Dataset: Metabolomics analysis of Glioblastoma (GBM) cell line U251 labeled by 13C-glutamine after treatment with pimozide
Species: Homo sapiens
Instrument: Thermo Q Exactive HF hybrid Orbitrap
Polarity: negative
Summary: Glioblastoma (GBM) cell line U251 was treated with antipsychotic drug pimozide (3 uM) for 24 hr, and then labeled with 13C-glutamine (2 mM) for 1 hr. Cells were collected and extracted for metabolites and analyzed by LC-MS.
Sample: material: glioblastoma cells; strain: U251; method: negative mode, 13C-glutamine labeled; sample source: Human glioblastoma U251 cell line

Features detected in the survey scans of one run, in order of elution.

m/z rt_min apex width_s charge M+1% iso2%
234.855 22.22 1.6e5 3 - - -
141.868 22.23 5.1e5 4 - - -
191.855 22.23 2.8e5 4 - - -
216.878 22.24 3.8e5 3 - - -
242.887 22.24 1.7e5 4 - - -
214.880 22.24 1.3e6 3 - - -
143.865 22.24 3.0e5 5 - - -
185.866 22.24 1.8e5 4 - - -
122.894 22.24 1.4e5 4 - - -
210.876 22.24 1.7e5 8 - - -
168.887 22.24 1.4e5 4 - - -
100.961 22.24 2.4e5 5 - - -
241.899 22.25 2.6e5 3 - - -
237.896 22.25 1.6e5 5 - - -
146.966 22.25 3.1e5 4 - - -
197.890 22.25 5.4e5 9 - - -
224.909 22.27 2.7e5 7 - - -
153.900 22.28 1.3e5 9 - - -
159.887 22.28 1.9e5 9 - - -
199.887 22.28 1.8e5 9 - - -
161.884 22.30 1.3e5 9 - - -
135.971 22.30 5.0e5 7 - - -
207.919 22.30 2.4e5 18 - - -
68.996 22.31 2.4e5 9 - - -
182.904 22.31 2.9e5 24 - - -
204.956 22.35 3.5e5 47 1 3 -
184.900 22.36 2.4e5 25 - - -
110.984 22.40 1.3e5 31 - - -
98.907 22.41 1.9e5 26 - - -
240.911 22.44 1.5e5 38 - - -
99.949 22.46 1.3e5 40 - - -
87.009 22.47 1.5e5 13 - - -
236.928 22.49 2.4e5 61 - - -
337.410 22.50 1.9e5 32 - - -
321.871 22.51 2.3e5 31 - - -
336.858 22.51 1.1e6 27 - - -
160.954 22.51 5.2e5 38 - - -
308.863 22.51 4.1e5 27 - - -
144.943 22.51 3.3e5 45 - - -
326.830 22.51 3.0e5 28 - - -
350.874 22.51 2.8e5 25 1 15 -
102.949 22.51 1.2e6 45 - - -
307.855 22.51 7.0e5 35 - - -
188.933 22.51 6.2e5 43 - - -
145.931 22.51 2.2e5 41 - - -
334.862 22.51 1.4e5 25 - - -
187.929 22.52 1.0e6 40 - - -
249.941 22.52 9.4e5 47 - - -
143.939 22.52 4.2e5 40 - - -
191.931 22.56 4.1e5 43 - - -
87.925 22.57 1.8e5 43 - - -
116.964 22.58 1.8e5 38 - - -
102.976 22.58 1.1e6 54 - - -
209.927 22.59 7.6e5 43 - - -
178.959 22.61 1.5e5 86 - - -
197.902 22.61 3.7e5 76 - - -
221.947 22.61 3.2e5 43 - - -
239.902 22.61 2.5e5 53 - - -
192.993 22.61 1.9e5 53 - - -
208.933 22.61 1.3e5 57 - - -
181.932 22.62 1.3e5 38 - - -
150.983 22.63 2.0e5 60 - - -
285.908 22.63 2.4e5 63 - - -
172.937 22.68 3.1e5 59 - - -
205.936 22.68 1.8e5 55 - - -
199.898 22.73 4.6e5 63 - - -
86.008 24.61 1.5e5 3 - - -
